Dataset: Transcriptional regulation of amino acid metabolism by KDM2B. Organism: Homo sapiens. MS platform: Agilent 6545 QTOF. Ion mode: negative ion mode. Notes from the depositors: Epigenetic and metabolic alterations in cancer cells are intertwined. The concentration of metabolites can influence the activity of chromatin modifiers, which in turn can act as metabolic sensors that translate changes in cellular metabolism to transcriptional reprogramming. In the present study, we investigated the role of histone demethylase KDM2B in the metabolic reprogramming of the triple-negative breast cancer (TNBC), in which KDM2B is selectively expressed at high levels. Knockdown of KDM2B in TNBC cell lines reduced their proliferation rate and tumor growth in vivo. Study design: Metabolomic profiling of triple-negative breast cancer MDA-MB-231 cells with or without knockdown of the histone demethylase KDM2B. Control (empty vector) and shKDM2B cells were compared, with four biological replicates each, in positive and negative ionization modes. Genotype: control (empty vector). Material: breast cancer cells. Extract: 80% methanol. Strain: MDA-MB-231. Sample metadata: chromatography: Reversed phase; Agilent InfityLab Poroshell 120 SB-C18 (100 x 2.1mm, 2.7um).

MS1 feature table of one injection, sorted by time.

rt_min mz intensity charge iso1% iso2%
1.20 425.7117 1.6e5 - - -
1.20 238.8626 1.6e5 - - -
1.20 436.7175 1.6e5 - - -
1.20 788.4379 1.4e5 - - -
1.20 491.6560 1.4e5 - - -
1.20 779.4526 1.3e5 - - -
1.20 565.6239 1.3e5 - - -
1.20 465.6729 1.2e5 - - -
1.20 463.6749 1.2e5 - - -
1.20 366.7598 1.1e5 - - -
1.20 729.4827 8.7e4 - - -
1.21 367.7523 3.6e5 - - -
1.21 436.8518 3.6e5 - - -
1.21 555.6371 3.5e5 - - -
1.21 451.8665 3.4e5 - - -
1.21 457.8218 3.2e5 - - -
1.21 517.7764 3.0e5 - - -
1.21 368.7507 2.8e5 - - -
1.21 554.7679 2.1e5 - - -
1.21 496.8085 2.0e5 - - -
1.21 459.7070 2.0e5 - - -
1.21 297.8830 1.9e5 - - -
1.21 176.0084 1.6e5 - - -
1.22 393.9079 3.7e5 - - -
1.22 333.9528 3.7e5 - - -
1.22 183.9620 3.6e5 - - -
1.22 319.9220 3.5e5 - - -
1.22 391.9116 2.9e5 - - -
1.22 183.0348 2.9e5 - - -
1.22 239.9244 2.8e5 - - -
1.22 513.8675 2.8e5 - - -
1.22 335.9499 2.6e5 - - -
1.22 299.8802 2.2e5 - - -
1.22 159.0055 1.3e5 - - -
1.22 177.0395 1.1e5 - - -
1.23 367.1054 3.7e5 - - -
1.23 337.9948 3.4e5 - - -
1.23 455.9088 3.4e5 - - -
1.23 380.9378 3.3e5 - - -
1.23 275.9942 3.2e5 - - -
1.23 397.9501 2.8e5 - - -
1.23 294.0691 2.7e5 - - -
1.23 439.8811 2.7e5 - - -
1.23 277.9913 2.6e5 - - -
1.23 583.8189 2.3e5 - - -
1.23 453.9122 2.3e5 - - -
1.23 189.0340 2.2e5 - - -
1.23 441.8778 2.2e5 - - -
1.23 641.7776 2.1e5 - - -
1.23 251.9889 1.3e5 - - -
1.23 409.9862 1.2e5 - - -
1.24 179.0551 3.8e5 - - -
1.24 445.9193 3.7e5 - - -
1.24 325.9604 3.7e5 - - -
1.24 570.7202 3.7e5 - - -
1.24 354.0723 3.6e5 - - -
1.24 230.8578 3.0e5 - - -
1.24 342.8741 3.0e5 - - -
1.24 323.0786 2.9e5 - - -
1.24 625.8817 2.9e5 - - -
1.24 301.9811 2.8e5 - - -
1.24 585.8644 2.8e5 - - -
1.24 316.0126 2.8e5 - - -
1.24 378.0125 2.5e5 - - -
1.24 392.9501 2.5e5 - - -
1.24 172.8981 2.4e5 - - -
1.24 525.8595 2.4e5 - - -
1.24 286.0598 2.4e5 - - -
1.24 242.0796 2.2e5 - - -
1.24 503.8789 2.2e5 - - -
1.24 457.9535 2.1e5 - - -
1.24 454.9504 2.1e5 - - -
1.24 350.0313 2.1e5 - - -
1.24 497.9713 2.1e5 - - -
1.24 534.7429 2.0e5 - - -
1.24 643.8220 1.9e5 - - -
1.24 515.9119 1.7e5 - - -
1.24 412.0311 1.5e5 - - -
1.24 119.0336 1.4e5 - - -
1.24 539.8559 1.3e5 - - -
1.24 621.8404 1.3e5 - - -
1.24 298.8657 1.1e5 - - -
1.24 442.9382 1.1e5 - - -
1.24 656.7461 1.1e5 - - -
1.24 163.0236 9.4e4 - - -
1.24 427.0735 9.4e4 - - -
1.25 527.9046 3.7e5 - - -
1.25 232.9018 3.5e5 - - -
1.25 300.0490 3.5e5 - - -
1.25 696.7642 3.4e5 - - -
1.25 574.7602 3.4e5 - - -
1.25 634.7649 3.4e5 - - -
1.25 632.7198 3.2e5 - - -
1.25 343.0912 3.0e5 - - -
1.25 563.8808 3.0e5 - - -
1.25 674.7806 2.9e5 - - -
1.25 247.0569 2.9e5 - - -
1.25 492.8235 2.9e5 - - -
1.25 256.8759 2.9e5 - - -
1.25 516.8023 2.9e5 - - -
1.25 652.8008 2.8e5 - - -
1.25 435.9715 2.7e5 - - -
1.25 603.9006 2.6e5 - - -
1.25 630.7223 2.3e5 - - -
1.25 628.6768 2.1e5 - - -
1.25 430.8224 2.1e5 - - -
1.25 421.9402 2.0e5 - - -
1.25 318.8763 1.9e5 - - -
1.25 536.7876 1.9e5 - - -
1.25 281.9784 1.8e5 - - -
1.25 373.9709 1.8e5 - - -
1.25 316.9097 1.7e5 - - -
1.25 705.8212 1.7e5 - - -
1.25 171.0052 1.6e5 - - -
1.25 516.9501 1.5e5 - - -
1.25 647.8643 1.5e5 - - -
1.25 476.7835 1.4e5 - - -
1.25 512.9085 1.4e5 - - -
1.25 405.0916 1.2e5 - - -
1.25 361.9193 1.1e5 - - -
1.25 559.8406 1.1e5 - - -
1.25 528.7347 1.1e5 - - -
1.25 745.8411 1.0e5 - - -
1.25 193.9983 9.4e4 - - -
1.25 489.3321 7.8e4 - - -
1.26 377.0852 2.1e5 - - -
1.26 416.8283 2.0e5 - - -
1.26 727.0369 1.6e5 - - -
1.26 374.8606 1.4e5 - - -
1.26 478.8287 1.3e5 - - -
1.26 212.0227 1.3e5 - - -
1.26 692.7217 1.3e5 - - -
1.26 694.7186 1.2e5 - - -
1.26 257.8109 8.9e4 - - -
1.26 188.8965 8.3e4 - - -
1.26 591.4403 6.9e4 - - -
1.28 197.0215 2.8e5 - - -
1.28 157.0356 2.8e5 - - -
1.28 406.0753 2.4e5 - - -
1.28 350.8165 2.0e5 - - -
1.28 428.0577 1.7e5 - - -
1.28 304.9442 1.1e5 - - -
1.28 152.0011 1.0e5 - - -
1.28 570.4100 9.2e4 - - -
1.28 237.0183 8.2e4 - - -
1.29 222.0071 3.5e5 - - -
1.29 166.0378 3.2e5 - - -
1.29 233.0776 3.0e5 - - -
1.29 261.0728 2.1e5 - - -
1.29 225.0612 2.0e5 - - -
1.29 845.9936 1.3e5 - - -
1.29 286.9337 1.3e5 - - -
1.29 511.4510 1.2e5 - - -
1.29 480.4507 1.1e5 - - -
1.29 571.4315 1.1e5 - - -
1.29 122.9743 1.1e5 - - -
1.29 521.9698 1.0e5 - - -
1.29 539.4092 9.6e4 - - -
1.29 685.0074 9.6e4 - - -
1.29 338.8330 8.9e4 - - -
1.29 253.0501 8.8e4 - - -
1.29 526.0347 5.7e4 - - -
1.29 241.0109 5.7e4 - - -
1.29 188.0199 5.3e4 - - -
1.30 306.0408 2.8e5 - - -
1.30 366.0574 2.5e5 - - -
1.30 203.0664 1.7e5 - - -
1.30 704.0516 1.7e5 - - -
1.30 824.0105 1.6e5 - - -
1.30 867.9737 1.2e5 - - -
1.30 283.0785 1.2e5 - - -
1.30 509.4301 1.0e5 - - -
1.30 500.9732 9.5e4 - - -
1.30 458.9483 9.0e4 - - -
1.30 569.4099 7.7e4 - - -
1.30 564.6336 7.1e4 - - -
1.30 588.6589 6.5e4 - - -
1.30 440.6806 6.1e4 - - -
1.30 259.8081 5.9e4 - - -
1.30 245.9792 5.7e4 - - -
1.30 424.0159 5.6e4 - - -
1.30 522.6490 4.9e4 - - -
1.30 247.9762 3.8e4 - - -
1.31 201.8014 2.8e5 - - -
1.31 287.0524 2.0e5 - - -
1.31 344.0754 1.6e5 - - -
1.31 282.7781 1.5e5 - - -
1.31 522.9538 1.4e5 - - -
1.31 193.8146 1.3e5 - - -
1.31 510.4291 1.2e5 - - -
1.31 749.0184 1.2e5 1 38 -
1.31 468.7016 1.1e5 - - -
1.31 459.9706 9.8e4 - - -
1.31 167.8356 9.6e4 - - -
1.31 169.8330 9.0e4 - - -
1.31 201.0874 8.5e4 - - -
1.31 599.3878 8.0e4 - - -
1.31 131.0338 8.0e4 - - -
1.31 267.9631 7.1e4 - - -
1.31 346.0716 7.0e4 - - -
1.31 426.0140 4.3e4 - - -
1.32 161.0445 3.0e5 - - -
1.32 442.6774 1.5e5 - - -
1.32 444.6739 1.5e5 - - -
1.32 114.0546 1.5e5 - - -
1.32 242.9844 1.5e5 - - -
1.32 412.7397 1.3e5 - - -
1.32 544.9360 1.1e5 - - -
1.32 568.3884 1.1e5 - - -
1.32 224.9331 1.0e5 - - -
1.32 528.6565 8.8e4 - - -
1.32 560.5913 8.5e4 - - -
1.32 269.0544 8.4e4 - - -
1.32 289.0696 7.9e4 - - -
1.32 368.9996 6.3e4 - - -
1.32 597.3672 6.2e4 - - -
1.32 586.6158 6.1e4 - - -
1.32 171.8304 5.6e4 - - -
1.32 480.9301 5.3e4 - - -
1.32 622.5917 4.9e4 - - -
1.32 728.0393 4.3e4 - - -
1.32 278.9614 4.1e4 - - -
1.33 178.0362 1.2e5 - - -
1.33 246.9156 9.4e4 - - -
1.33 537.3876 9.3e4 - - -
1.33 209.0234 8.0e4 - - -
1.33 296.9926 7.6e4 - - -
1.33 526.6591 6.2e4 - - -
1.33 352.9069 3.9e4 - - -
1.34 805.9756 2.6e5 1 23 32
1.34 234.9922 1.9e5 - - -
1.34 208.0280 6.3e4 - - -
1.34 598.3655 6.1e4 - - -
1.34 507.4104 6.0e4 - - -
1.34 535.3676 5.7e4 - - -
1.34 380.0162 5.6e4 - - -
1.34 921.8924 5.5e4 - - -
1.34 520.6520 5.3e4 - - -
1.34 565.3458 4.9e4 - - -
1.34 607.3364 4.7e4 - - -
1.34 458.6515 4.6e4 - - -
1.34 594.3248 4.2e4 - - -
1.36 149.0444 2.2e5 - - -
1.36 360.9712 2.0e5 - - -
1.36 863.9319 1.4e5 - - -
1.36 861.8876 1.2e5 - - -
1.36 202.0716 1.1e5 - - -
1.36 502.6338 1.1e5 - - -
1.36 460.9547 1.1e5 - - -
1.36 865.9309 1.0e5 - - -
1.36 717.0178 9.9e4 - - -
1.36 274.1048 9.7e4 - - -
1.36 538.3867 8.5e4 - - -
1.36 226.9488 8.2e4 - - -
1.36 418.9292 7.6e4 - - -
1.36 425.0813 7.5e4 - - -
1.36 308.9783 6.7e4 - - -
1.36 578.3565 5.9e4 - - -
1.36 236.9892 5.9e4 - - -
1.36 677.0455 5.8e4 - - -
1.36 209.8333 5.8e4 - - -
1.36 688.5382 5.7e4 - - -
1.36 506.3874 5.6e4 - - -
1.36 200.0557 5.3e4 - - -
1.36 221.0593 5.1e4 - - -
1.36 919.8477 5.1e4 - - -
1.36 542.8922 4.9e4 - - -
1.36 819.9044 4.5e4 - - -
1.36 460.6478 4.5e4 - - -
1.36 564.3467 4.4e4 - - -
1.36 737.0258 3.7e4 - - -
1.37 278.8297 3.0e5 - - -
1.37 801.9324 2.2e5 1 24 99
1.37 424.9774 2.2e5 - - -
1.37 587.0301 2.1e5 1 19 -
1.37 218.8733 1.9e5 - - -
1.37 205.8390 1.9e5 - - -
1.37 140.9116 1.8e5 - - -
1.37 207.8360 1.7e5 - - -
1.37 657.0369 1.6e5 2 52 -
1.37 482.9350 1.5e5 - - -
1.37 628.5580 1.3e5 - - -
1.37 280.8266 1.1e5 - - -
1.37 644.0304 1.1e5 - - -
1.37 325.0708 1.0e5 - - -
1.37 696.0456 9.5e4 - - -
1.37 566.3678 8.8e4 - - -
1.37 249.9923 8.4e4 - - -
1.37 707.9961 8.2e4 - - -
1.37 470.9827 8.1e4 - - -
1.37 859.8930 7.5e4 - - -
1.37 540.8947 7.3e4 - - -
1.37 567.3663 6.6e4 - - -
1.37 479.4281 6.1e4 - - -
1.37 484.9333 6.1e4 - - -
1.37 119.9456 5.7e4 - - -
1.37 655.0689 5.2e4 - - -
1.37 715.9938 5.2e4 - - -
1.37 409.0764 4.6e4 - - -
1.37 407.0316 4.1e4 - - -
1.38 218.0662 3.6e5 - - -
1.38 644.9901 9.7e4 - - -
1.38 176.0365 8.7e4 - - -
1.38 201.0529 8.4e4 - - -
1.38 418.1126 7.9e4 - - -
1.38 357.1046 7.5e4 - - -
1.38 175.0408 6.8e4 - - -
1.38 130.9504 6.4e4 - - -
1.39 578.0139 2.5e5 - - -
1.39 589.0046 1.5e5 - - -
1.39 162.0397 1.4e5 - - -
1.39 578.5164 8.5e4 - - -
1.39 601.0096 7.3e4 - - -
1.39 539.1395 5.4e4 - - -
1.40 538.0315 3.8e5 - - -
1.40 380.0034 3.8e5 - - -
1.40 565.9195 3.2e5 - - -
1.40 549.9525 3.0e5 - - -
1.40 647.9290 2.8e5 - - -
1.40 456.0760 2.5e5 2 33 -
1.40 189.0203 2.3e5 - - -
1.40 573.9507 1.9e5 - - -
1.40 247.0934 1.7e5 - - -
1.40 669.9119 1.6e5 - - -
1.40 233.0775 1.4e5 - - -
1.40 326.0651 1.1e5 - - -
1.40 158.0131 1.1e5 - - -
1.40 538.9617 9.1e4 - - -
1.40 701.5026 7.2e4 - - -
1.40 543.0044 5.9e4 - - -
1.40 631.9083 4.6e4 - - -
1.40 555.9910 4.1e4 - - -
1.40 151.0601 4.0e4 - - -
1.41 579.0278 3.8e5 - - -
1.41 869.0491 3.7e5 - - -
1.41 515.9914 3.5e5 - - -
1.41 749.0755 3.5e5 - - -
1.41 481.9776 3.2e5 - - -
1.41 132.0291 3.1e5 - - -
1.41 918.9992 3.0e5 1 22 -
1.41 547.9565 2.9e5 - - -
1.41 243.0274 2.8e5 - - -
1.41 386.0169 2.7e5 - - -
1.41 976.9837 2.4e5 - - -
1.41 771.0567 1.9e5 - - -
1.41 580.0488 1.9e5 - - -
1.41 420.0224 1.6e5 - - -
1.41 477.9835 1.5e5 - - -
1.41 656.0757 1.5e5 - - -
1.41 616.0243 1.5e5 - - -
1.41 723.4850 1.5e5 - - -
1.41 595.9583 1.4e5 - - -
1.41 476.0237 1.3e5 - - -
1.41 762.5368 1.2e5 - - -
1.41 643.9587 1.2e5 - - -
1.41 487.9871 1.1e5 - - -
1.41 575.9505 1.0e5 - - -
1.41 390.0331 8.7e4 - - -
1.41 211.0008 7.2e4 - - -
1.41 465.9825 6.1e4 - - -
1.43 119.0337 2.0e5 - - -
1.43 207.0503 1.9e5 - - -
1.43 539.9937 1.8e5 - - -
1.43 501.9732 1.5e5 1 47 -
1.43 102.0182 8.3e4 - - -
1.43 517.9670 6.9e4 - - -
1.43 345.1418 6.6e4 - - -
1.43 949.0122 6.4e4 - - -
1.43 137.0231 5.3e4 - - -
1.43 913.1593 5.1e4 - - -
1.44 661.9935 3.6e5 1 18 -
1.44 561.9771 2.5e5 1 17 -
1.44 772.0408 1.9e5 - - -
1.44 701.9842 1.8e5 - - -
1.44 762.0771 1.4e5 - - -
1.44 913.0129 1.4e5 - - -
1.44 620.0016 1.3e5 - - -
1.44 216.0190 1.1e5 - - -
1.44 998.9660 1.0e5 - - -
1.44 543.9430 1.0e5 - - -
1.44 510.0041 8.9e4 - - -
1.44 784.0589 8.6e4 - - -
1.44 760.0106 8.4e4 - - -
1.44 364.9494 7.2e4 - - -
1.44 970.9921 6.8e4 - - -
1.44 157.0252 6.8e4 - - -
1.44 352.0320 6.6e4 - - -
1.44 800.0272 6.4e4 - - -
1.44 218.9947 3.9e4 - - -
1.44 550.9553 3.7e4 - - -
1.45 598.0224 3.8e5 - - -
1.45 346.9768 3.5e5 - - -
1.45 683.9726 2.7e5 - - -
1.45 482.9613 2.4e5 - - -
1.45 750.0581 2.3e5 - - -
1.45 408.9766 2.2e5 - - -
1.45 445.0210 1.9e5 - - -
1.45 705.9557 1.5e5 - - -
1.45 852.0099 1.2e5 - - -
1.45 830.0265 1.1e5 - - -
